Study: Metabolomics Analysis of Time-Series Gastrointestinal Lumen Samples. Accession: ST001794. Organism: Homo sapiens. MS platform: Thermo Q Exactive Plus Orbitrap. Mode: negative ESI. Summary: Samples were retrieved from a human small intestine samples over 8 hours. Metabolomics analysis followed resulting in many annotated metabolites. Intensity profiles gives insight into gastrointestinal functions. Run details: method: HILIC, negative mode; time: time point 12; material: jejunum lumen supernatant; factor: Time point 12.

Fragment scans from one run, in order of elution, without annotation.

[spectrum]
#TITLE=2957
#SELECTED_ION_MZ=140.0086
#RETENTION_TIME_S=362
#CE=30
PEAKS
54.0658, 10 / 58.4585, 8 / 69.8612, 7 / 97.0027, 100 /
114.6733, 8

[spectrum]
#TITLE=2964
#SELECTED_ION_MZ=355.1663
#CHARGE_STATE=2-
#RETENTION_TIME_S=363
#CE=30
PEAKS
59.0123, 18 / 71.0121, 12 / 85.0279, 28 / 95.0126, 11 /
113.0228, 53 / 197.4010, 12 / 267.1503, 100 / 267.6523, 19 /
535.3074, 96 / 536.3126, 16

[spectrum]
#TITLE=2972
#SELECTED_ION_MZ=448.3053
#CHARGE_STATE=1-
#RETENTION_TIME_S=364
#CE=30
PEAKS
74.0231, 38 / 112.0729, 1 / 386.3046, 2 / 404.3166, 1 /
448.3052, 100

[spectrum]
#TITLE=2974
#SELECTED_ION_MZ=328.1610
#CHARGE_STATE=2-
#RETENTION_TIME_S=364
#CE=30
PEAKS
75.0073, 31 / 85.0279, 22 / 96.9586, 41 / 113.0230, 7 /
141.8935, 9 / 239.9048, 3 / 328.1612, 100 / 481.2974, 28 /
482.3002, 3 / 581.3179, 8

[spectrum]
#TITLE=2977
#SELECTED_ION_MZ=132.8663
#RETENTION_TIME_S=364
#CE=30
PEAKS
56.4160, 1 / 79.9602, 1 / 132.8663, 100

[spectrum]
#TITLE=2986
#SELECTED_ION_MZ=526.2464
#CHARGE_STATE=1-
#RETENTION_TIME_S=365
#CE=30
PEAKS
74.0230, 27 / 96.9584, 24 / 446.2893, 100 / 526.2441, 94

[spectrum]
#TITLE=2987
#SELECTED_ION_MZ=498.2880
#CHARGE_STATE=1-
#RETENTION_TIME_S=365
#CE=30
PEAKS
71.9260, 1 / 352.9252, 1 / 355.3985, 1 / 498.2877, 100

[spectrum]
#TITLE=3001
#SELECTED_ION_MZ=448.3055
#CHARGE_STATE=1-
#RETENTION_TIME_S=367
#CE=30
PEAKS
74.0232, 46 / 197.8302, 1 / 386.3047, 2 / 404.3167, 2 /
448.3054, 100

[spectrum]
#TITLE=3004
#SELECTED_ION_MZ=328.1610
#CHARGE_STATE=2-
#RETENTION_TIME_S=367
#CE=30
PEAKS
57.0330, 6 / 75.0070, 35 / 85.0280, 10 / 96.9585, 37 /
141.8936, 22 / 239.9041, 6 / 328.1606, 100 / 481.2990, 22 /
482.2978, 5 / 581.3121, 6

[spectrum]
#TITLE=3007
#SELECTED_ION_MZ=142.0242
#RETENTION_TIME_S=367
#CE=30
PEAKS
71.9110, 70 / 79.0356, 77 / 97.0030, 100

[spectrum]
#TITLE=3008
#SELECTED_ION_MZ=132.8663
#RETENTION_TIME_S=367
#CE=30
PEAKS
78.3153, 1 / 115.1889, 1 / 127.0155, 1 / 132.8662, 100

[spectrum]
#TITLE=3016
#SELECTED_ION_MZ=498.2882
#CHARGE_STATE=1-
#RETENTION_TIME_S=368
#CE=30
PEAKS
169.8666, 1 / 181.0356, 1 / 202.0289, 1 / 225.8142, 1 /
328.3822, 1 / 498.2876, 100

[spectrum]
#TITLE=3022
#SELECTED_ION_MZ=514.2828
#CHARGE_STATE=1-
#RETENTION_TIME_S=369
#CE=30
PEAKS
124.0061, 1 / 514.2824, 100

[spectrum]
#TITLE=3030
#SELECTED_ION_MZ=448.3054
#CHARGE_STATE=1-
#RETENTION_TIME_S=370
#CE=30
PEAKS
74.0232, 39 / 197.8118, 3 / 386.3042, 1 / 404.3159, 2 /
448.3052, 100

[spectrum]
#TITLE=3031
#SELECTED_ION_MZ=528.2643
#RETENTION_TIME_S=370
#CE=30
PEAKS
74.0231, 34 / 96.9584, 12 / 132.0720, 4 / 448.3052, 100

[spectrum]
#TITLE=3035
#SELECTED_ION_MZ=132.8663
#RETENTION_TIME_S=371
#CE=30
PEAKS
78.1854, 1 / 89.8784, 1 / 132.8662, 100

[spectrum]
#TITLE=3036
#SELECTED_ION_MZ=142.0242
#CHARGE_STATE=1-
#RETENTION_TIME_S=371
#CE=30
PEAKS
50.8896, 79 / 54.7335, 84 / 62.8138, 89 / 64.9635, 100 /
64.9702, 98 / 91.7759, 91 / 103.4879, 84 / 133.7869, 92

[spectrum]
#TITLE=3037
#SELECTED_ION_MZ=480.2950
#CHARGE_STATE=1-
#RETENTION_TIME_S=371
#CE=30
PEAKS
74.0232, 21 / 91.0880, 1 / 318.1911, 1 / 369.2397, 9 /
387.2545, 2 / 405.2651, 2 / 436.3044, 8 / 480.2951, 100

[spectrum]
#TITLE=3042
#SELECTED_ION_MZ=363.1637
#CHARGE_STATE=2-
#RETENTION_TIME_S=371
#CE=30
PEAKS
59.0124, 8 / 85.0279, 24 / 99.0070, 7 / 113.0230, 44 /
175.0240, 6 / 201.1987, 10 / 275.1474, 100 / 275.6498, 10 /
363.1656, 9 / 551.3029, 79

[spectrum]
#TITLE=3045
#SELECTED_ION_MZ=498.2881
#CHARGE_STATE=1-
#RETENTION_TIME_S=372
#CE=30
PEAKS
55.3647, 3 / 55.3678, 2 / 197.5008, 7 / 304.2102, 1 /
498.2879, 100

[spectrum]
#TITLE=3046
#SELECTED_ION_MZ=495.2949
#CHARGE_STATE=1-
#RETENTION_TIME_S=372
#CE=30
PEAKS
55.0323, 2 / 57.0329, 3 / 71.0120, 3 / 75.0072, 29 /
85.0280, 21 / 99.0066, 2 / 113.0148, 2 / 113.0221, 17 /
495.2947, 100

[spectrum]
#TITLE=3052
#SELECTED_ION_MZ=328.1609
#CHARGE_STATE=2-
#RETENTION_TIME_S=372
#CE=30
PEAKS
59.0122, 4 / 71.0122, 7 / 75.0071, 43 / 85.0277, 18 /
113.0229, 11 / 197.3084, 14 / 328.1607, 100 / 463.2888, 20 /
481.2972, 35 / 581.3128, 11

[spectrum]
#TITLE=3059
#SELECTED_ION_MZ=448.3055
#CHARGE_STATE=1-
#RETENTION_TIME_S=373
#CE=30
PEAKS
74.0231, 41 / 386.3036, 3 / 448.3053, 100

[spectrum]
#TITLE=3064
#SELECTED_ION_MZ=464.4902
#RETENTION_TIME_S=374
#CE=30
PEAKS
74.0232, 100 / 402.2999, 9

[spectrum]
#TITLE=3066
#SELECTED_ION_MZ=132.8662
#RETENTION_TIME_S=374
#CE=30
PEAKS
54.6717, 7 / 73.1359, 6 / 126.9801, 6 / 132.8663, 100

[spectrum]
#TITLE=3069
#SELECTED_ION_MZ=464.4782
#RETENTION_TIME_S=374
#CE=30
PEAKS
74.0231, 100 / 402.3000, 9

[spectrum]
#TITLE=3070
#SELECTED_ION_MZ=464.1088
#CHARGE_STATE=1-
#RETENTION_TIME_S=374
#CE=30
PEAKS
74.0231, 100 / 116.0715, 4 / 402.3000, 9

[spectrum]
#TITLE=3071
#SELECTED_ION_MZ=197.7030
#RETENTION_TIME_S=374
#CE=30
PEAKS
63.6251, 92 / 69.9659, 100 / 110.8086, 100 / 133.1166, 95 /
149.1757, 98

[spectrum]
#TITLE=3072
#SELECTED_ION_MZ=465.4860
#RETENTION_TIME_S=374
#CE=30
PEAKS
74.0231, 100 / 75.0265, 9 / 403.3030, 10

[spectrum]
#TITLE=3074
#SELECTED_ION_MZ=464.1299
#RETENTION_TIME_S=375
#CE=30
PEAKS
74.0232, 100 / 116.0716, 4 / 402.3000, 10

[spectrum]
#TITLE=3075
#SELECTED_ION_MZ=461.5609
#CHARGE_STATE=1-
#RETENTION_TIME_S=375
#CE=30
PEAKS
122.8495, 85 / 183.8089, 98 / 267.2887, 89 / 409.0539, 100

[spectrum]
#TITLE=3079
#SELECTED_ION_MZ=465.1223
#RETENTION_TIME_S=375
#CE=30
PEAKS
74.0231, 100 / 75.0265, 8 / 403.3030, 9

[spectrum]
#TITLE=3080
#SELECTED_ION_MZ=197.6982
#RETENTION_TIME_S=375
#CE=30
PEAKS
50.4733, 92 / 61.8250, 83 / 99.5033, 84 / 182.1767, 100

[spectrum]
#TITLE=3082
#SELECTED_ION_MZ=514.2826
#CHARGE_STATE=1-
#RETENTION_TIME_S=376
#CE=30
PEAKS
514.1038, 1 / 514.2822, 100 / 514.4261, 1 / 514.4664, 1

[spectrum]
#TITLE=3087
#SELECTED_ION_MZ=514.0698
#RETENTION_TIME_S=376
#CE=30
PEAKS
514.1390, 1 / 514.2822, 100 / 514.4267, 1 / 514.4645, 1

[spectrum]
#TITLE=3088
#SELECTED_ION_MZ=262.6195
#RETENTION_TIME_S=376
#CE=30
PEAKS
50.2340, 5 / 57.6221, 6 / 74.0231, 100 / 74.7733, 6 /
96.9585, 70 / 156.4332, 6 / 197.6843, 21 / 262.6188, 61

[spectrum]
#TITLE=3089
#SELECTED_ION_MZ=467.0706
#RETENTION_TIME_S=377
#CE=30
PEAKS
51.9224, 14 / 51.9255, 4 / 74.0231, 100 / 75.0263, 17 /
76.0273, 16 / 405.3071, 6

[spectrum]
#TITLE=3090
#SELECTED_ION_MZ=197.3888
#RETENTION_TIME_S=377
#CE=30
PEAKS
66.0245, 100 / 88.8904, 94 / 93.0263, 93 / 109.9994, 92

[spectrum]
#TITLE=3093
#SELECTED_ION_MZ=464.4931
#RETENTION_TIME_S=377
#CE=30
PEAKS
74.0231, 100 / 402.3003, 10

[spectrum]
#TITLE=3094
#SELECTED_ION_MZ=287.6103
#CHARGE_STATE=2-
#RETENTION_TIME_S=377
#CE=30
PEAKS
57.9780, 1 / 73.2719, 1 / 96.9588, 10 / 197.3898, 7 /
226.7171, 1 / 242.6891, 1 / 287.6106, 100 / 478.2660, 3 /
543.5945, 2 / 568.0984, 1

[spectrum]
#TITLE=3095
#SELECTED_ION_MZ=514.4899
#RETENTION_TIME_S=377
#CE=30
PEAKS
514.1002, 1 / 514.2822, 100 / 514.4252, 1 / 514.5164, 1

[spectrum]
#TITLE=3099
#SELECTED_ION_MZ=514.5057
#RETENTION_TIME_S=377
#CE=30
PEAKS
514.0528, 1 / 514.0977, 1 / 514.2823, 100 / 514.4242, 1 /
514.4616, 1

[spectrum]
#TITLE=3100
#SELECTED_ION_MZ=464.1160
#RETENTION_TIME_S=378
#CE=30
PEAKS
74.0231, 100 / 116.0716, 4 / 402.3000, 10

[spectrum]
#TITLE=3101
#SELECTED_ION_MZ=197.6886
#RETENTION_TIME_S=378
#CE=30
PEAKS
62.4356, 69 / 82.9051, 69 / 86.6812, 100 / 89.4867, 87 /
101.5398, 68 / 156.6650, 75 / 182.8839, 76

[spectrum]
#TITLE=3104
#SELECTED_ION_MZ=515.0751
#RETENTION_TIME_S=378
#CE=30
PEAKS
128.8297, 99 / 197.8380, 100

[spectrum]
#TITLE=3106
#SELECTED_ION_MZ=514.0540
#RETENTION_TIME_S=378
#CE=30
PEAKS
514.1030, 1 / 514.2824, 100 / 514.4256, 1 / 514.4671, 1

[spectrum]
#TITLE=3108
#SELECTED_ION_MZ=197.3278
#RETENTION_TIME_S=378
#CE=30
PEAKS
67.9817, 92 / 71.3974, 100 / 89.1321, 84 / 192.3955, 92

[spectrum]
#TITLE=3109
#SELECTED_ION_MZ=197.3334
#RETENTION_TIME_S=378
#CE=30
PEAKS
54.0313, 87 / 75.9301, 99 / 86.3284, 98 / 92.2919, 100 /
142.0214, 99

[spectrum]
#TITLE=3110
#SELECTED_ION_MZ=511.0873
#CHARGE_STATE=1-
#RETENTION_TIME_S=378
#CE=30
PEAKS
56.8661, 18 / 65.9400, 20 / 74.4437, 19 / 85.3667, 21 /
197.3743, 100 / 506.4141, 18

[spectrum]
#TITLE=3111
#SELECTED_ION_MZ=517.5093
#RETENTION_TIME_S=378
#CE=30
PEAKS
57.4750, 100 / 129.3170, 47

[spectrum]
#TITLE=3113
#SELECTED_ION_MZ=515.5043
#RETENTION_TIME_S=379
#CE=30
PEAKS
57.2532, 100 / 57.2567, 34 / 128.8173, 36 / 128.8292, 17 /
197.4949, 41

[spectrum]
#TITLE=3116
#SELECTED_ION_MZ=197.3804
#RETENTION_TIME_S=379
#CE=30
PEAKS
54.5125, 40 / 68.5818, 43 / 118.2747, 44 / 121.6680, 42 /
125.1363, 49 / 134.2431, 45 / 138.0308, 43 / 149.3148, 48 /
162.8371, 100

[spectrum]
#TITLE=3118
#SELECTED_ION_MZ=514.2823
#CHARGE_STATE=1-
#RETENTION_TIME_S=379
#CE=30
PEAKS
57.1417, 3 / 57.1452, 1 / 128.5668, 1 / 197.3740, 1 /
514.2825, 100

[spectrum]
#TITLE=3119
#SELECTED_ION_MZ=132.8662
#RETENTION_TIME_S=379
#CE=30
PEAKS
53.7055, 3 / 55.2011, 2 / 117.2924, 2 / 119.6133, 2 /
132.8663, 100

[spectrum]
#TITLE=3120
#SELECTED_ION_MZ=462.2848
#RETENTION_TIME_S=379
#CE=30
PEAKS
74.0232, 36 / 329.8896, 2 / 378.7929, 1 / 462.2845, 100

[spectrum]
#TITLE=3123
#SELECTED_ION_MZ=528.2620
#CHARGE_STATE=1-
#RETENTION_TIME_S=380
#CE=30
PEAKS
74.0232, 32 / 96.9585, 38 / 448.3052, 100 / 528.2617, 78

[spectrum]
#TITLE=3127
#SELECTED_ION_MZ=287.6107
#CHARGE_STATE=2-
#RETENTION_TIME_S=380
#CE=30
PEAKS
96.9585, 32 / 287.6106, 100 / 478.2628, 13 / 479.2675, 1

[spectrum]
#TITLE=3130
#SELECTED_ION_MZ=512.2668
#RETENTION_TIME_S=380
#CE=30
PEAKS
56.9177, 3 / 56.9212, 1 / 128.0635, 1 / 128.0728, 1 /
432.3117, 1 / 512.2668, 100

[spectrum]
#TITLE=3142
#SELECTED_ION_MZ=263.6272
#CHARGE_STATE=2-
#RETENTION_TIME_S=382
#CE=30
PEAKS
74.0232, 73 / 96.9585, 21 / 263.6272, 100 / 453.2301, 37 /
454.2330, 6

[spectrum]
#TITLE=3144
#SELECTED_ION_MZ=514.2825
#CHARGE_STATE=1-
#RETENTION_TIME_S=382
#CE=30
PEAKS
57.1417, 3 / 57.1454, 1 / 128.5667, 1 / 514.2825, 100

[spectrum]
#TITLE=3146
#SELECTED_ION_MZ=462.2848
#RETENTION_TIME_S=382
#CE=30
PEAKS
51.3643, 3 / 74.0232, 53 / 462.2847, 100

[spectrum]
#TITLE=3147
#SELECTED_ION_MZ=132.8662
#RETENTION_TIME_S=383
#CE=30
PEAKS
63.8811, 2 / 69.9113, 2 / 88.7345, 2 / 132.8663, 100

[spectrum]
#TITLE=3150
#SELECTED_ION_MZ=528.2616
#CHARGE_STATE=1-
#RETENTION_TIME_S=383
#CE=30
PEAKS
74.0232, 22 / 96.9585, 15 / 448.3055, 100 / 528.2618, 86

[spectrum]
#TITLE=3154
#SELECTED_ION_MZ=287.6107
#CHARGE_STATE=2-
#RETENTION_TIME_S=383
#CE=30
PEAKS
96.9585, 37 / 199.7785, 1 / 287.6106, 100 / 478.2614, 16 /
479.2643, 1

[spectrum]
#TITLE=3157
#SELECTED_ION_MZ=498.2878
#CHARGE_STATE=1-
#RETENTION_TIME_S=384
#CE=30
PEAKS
55.3649, 2 / 122.4117, 2 / 131.5415, 1 / 133.1460, 1 /
147.9306, 2 / 152.6279, 2 / 173.4148, 1 / 202.7336, 2 /
246.3148, 2 / 498.2880, 100

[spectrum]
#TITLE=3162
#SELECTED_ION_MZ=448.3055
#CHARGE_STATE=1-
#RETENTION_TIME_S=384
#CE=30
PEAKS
74.0232, 35 / 112.0733, 1 / 197.8112, 2 / 386.3062, 2 /
404.3174, 1 / 448.3054, 100

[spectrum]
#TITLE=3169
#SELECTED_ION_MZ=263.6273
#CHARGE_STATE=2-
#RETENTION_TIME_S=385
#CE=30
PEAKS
51.6065, 4 / 58.9015, 4 / 74.0231, 100 / 96.9586, 31 /
197.3524, 11 / 197.3749, 19 / 213.1029, 4 / 263.6273, 88 /
304.2007, 6 / 453.2307, 46

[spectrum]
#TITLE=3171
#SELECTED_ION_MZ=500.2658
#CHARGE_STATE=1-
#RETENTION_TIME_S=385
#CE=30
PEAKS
51.8991, 1 / 125.0641, 1 / 464.2995, 3 / 500.2673, 100

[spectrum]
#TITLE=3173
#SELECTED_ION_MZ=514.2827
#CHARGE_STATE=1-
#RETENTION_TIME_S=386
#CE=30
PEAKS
57.1418, 3 / 57.1452, 1 / 128.5666, 1 / 197.3808, 1 /
514.2822, 100

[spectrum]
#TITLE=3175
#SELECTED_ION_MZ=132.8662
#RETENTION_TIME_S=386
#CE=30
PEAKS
91.6498, 1 / 101.4990, 2 / 132.8662, 100

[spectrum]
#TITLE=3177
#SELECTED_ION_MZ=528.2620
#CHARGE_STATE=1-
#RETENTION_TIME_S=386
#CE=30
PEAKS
74.0231, 28 / 96.9585, 22 / 448.3051, 100 / 528.2617, 97

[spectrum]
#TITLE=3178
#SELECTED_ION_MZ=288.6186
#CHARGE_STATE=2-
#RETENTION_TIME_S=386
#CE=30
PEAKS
72.1527, 1 / 96.9585, 16 / 200.3352, 1 / 288.6183, 100 /
480.2770, 7

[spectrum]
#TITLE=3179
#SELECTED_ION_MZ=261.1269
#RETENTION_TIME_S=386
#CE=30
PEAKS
101.0343, 2 / 104.8588, 2 / 130.0857, 32 / 261.1269, 100

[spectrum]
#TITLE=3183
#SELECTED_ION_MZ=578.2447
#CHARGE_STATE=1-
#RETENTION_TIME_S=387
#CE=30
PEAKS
498.2880, 100

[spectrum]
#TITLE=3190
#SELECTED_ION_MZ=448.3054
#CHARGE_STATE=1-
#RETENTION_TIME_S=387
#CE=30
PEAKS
74.0232, 33 / 112.0734, 1 / 386.3069, 2 / 404.3169, 2 /
448.3055, 100

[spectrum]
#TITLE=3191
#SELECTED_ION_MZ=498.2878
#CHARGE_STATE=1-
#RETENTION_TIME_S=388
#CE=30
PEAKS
498.1159, 1 / 498.2878, 100 / 498.4633, 1 / 498.5045, 1

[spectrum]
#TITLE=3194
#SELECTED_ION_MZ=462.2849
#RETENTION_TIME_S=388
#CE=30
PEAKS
74.0231, 37 / 462.2845, 100

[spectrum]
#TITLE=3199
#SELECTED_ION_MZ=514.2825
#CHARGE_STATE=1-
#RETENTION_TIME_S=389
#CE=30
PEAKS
57.1417, 3 / 57.1452, 1 / 197.3953, 2 / 514.2823, 100

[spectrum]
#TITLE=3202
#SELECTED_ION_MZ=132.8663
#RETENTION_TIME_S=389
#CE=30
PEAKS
50.5595, 1 / 63.1043, 1 / 82.0628, 2 / 102.5266, 1 /
116.9034, 1 / 119.6968, 2 / 132.8663, 100

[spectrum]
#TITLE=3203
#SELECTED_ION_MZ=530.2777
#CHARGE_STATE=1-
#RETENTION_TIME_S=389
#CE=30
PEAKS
94.9792, 3 / 122.9741, 100 / 512.2737, 3 / 530.2767, 10

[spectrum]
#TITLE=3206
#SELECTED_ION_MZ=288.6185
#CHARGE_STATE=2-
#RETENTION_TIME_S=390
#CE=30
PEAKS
72.1527, 1 / 96.9585, 15 / 197.3676, 2 / 288.6184, 100 /
480.2773, 6 / 481.2781, 1

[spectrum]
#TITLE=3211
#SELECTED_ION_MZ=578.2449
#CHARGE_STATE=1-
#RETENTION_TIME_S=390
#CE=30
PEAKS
75.0257, 4 / 304.2121, 7 / 498.2877, 100

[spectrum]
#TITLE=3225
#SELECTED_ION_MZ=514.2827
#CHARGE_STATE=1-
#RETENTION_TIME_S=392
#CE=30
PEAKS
87.9211, 1 / 174.8175, 1 / 210.8131, 1 / 266.2935, 1 /
304.2165, 1 / 330.1595, 1 / 375.1869, 1 / 395.6695, 1 /
440.4277, 1 / 514.2827, 100

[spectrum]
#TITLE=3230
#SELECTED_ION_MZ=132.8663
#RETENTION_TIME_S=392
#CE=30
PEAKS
59.3511, 2 / 78.5539, 2 / 132.8662, 100

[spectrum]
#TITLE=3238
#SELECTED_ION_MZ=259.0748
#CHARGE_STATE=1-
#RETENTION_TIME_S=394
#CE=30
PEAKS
82.0281, 8 / 167.0811, 69 / 211.0713, 18 / 215.0848, 32 /
259.0748, 100

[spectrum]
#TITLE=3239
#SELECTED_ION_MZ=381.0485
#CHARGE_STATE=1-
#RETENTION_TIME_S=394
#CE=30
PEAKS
79.9558, 41 / 123.0068, 3 / 138.0303, 23 / 139.0384, 10 /
197.1821, 3 / 197.1973, 13 / 217.9878, 19 / 301.0931, 3 /
304.2165, 3 / 381.0484, 100

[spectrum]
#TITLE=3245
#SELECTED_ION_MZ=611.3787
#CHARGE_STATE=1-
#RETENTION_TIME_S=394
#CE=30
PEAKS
67.9304, 2 / 71.0122, 2 / 75.0072, 15 / 85.0276, 7 /
87.0068, 2 / 113.0229, 7 / 158.9997, 2 / 342.1603, 2 /
463.4511, 2 / 611.3784, 100

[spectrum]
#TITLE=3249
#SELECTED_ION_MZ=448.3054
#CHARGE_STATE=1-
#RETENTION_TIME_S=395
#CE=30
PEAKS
74.0232, 36 / 386.3059, 2 / 448.3055, 100

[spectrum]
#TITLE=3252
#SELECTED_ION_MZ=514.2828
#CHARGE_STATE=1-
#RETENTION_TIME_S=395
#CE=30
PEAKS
67.0103, 1 / 173.0438, 1 / 232.9397, 1 / 304.2204, 1 /
395.7424, 1 / 514.2825, 100

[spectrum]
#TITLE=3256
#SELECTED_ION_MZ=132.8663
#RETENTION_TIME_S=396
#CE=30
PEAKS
60.7558, 2 / 63.4338, 2 / 72.7451, 1 / 105.7031, 2 /
132.8663, 100

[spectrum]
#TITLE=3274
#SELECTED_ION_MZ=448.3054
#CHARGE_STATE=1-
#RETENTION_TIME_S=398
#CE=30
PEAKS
74.0232, 41 / 197.8103, 4 / 386.3042, 2 / 448.3055, 100

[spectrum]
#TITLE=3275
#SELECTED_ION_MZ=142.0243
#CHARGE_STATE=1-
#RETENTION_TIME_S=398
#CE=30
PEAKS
56.8022, 75 / 59.5007, 70 / 71.0235, 100 / 75.2148, 79 /
98.3140, 80 / 109.4955, 75 / 125.9009, 69

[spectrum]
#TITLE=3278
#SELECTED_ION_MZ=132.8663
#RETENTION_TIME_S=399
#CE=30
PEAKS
50.0883, 2 / 50.5966, 1 / 59.1253, 1 / 62.9709, 1 /
64.2372, 1 / 116.1604, 2 / 132.8662, 100

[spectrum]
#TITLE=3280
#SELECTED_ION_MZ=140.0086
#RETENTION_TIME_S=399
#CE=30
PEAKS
62.9144, 16 / 72.9915, 11 / 97.0029, 100 / 102.1401, 11 /
114.9942, 13

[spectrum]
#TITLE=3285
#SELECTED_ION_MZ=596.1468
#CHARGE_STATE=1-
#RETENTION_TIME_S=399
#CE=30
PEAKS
97.0028, 51 / 99.0183, 7 / 140.0085, 57 / 142.0243, 100 /
173.0440, 24 / 185.0302, 88 / 191.0544, 6 / 228.0361, 91 /
304.2079, 8 / 308.6736, 5

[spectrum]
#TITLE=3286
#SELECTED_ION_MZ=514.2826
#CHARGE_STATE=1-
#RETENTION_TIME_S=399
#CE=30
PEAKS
88.9255, 2 / 124.9583, 1 / 271.7415, 1 / 277.0636, 2 /
281.2793, 2 / 323.3415, 1 / 514.2827, 100

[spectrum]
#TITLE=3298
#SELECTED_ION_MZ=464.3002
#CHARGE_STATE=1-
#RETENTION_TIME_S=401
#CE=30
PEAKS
72.9915, 15 / 74.0232, 40 / 197.8320, 2 / 402.3006, 3 /
464.3000, 100

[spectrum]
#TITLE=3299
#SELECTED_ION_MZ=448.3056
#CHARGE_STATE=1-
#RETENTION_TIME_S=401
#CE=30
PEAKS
74.0232, 32 / 386.3032, 2 / 448.3055, 100

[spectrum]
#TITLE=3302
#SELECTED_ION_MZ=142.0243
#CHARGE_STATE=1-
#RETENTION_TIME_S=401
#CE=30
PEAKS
71.0235, 100 / 75.4978, 92 / 82.8008, 85

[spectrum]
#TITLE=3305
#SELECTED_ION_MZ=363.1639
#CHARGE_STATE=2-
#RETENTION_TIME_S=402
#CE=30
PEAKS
59.0122, 15 / 71.0123, 6 / 85.0279, 18 / 95.0122, 7 /
113.0229, 41 / 275.1483, 100 / 275.6497, 7 / 363.1643, 9 /
533.2910, 17 / 551.3032, 57
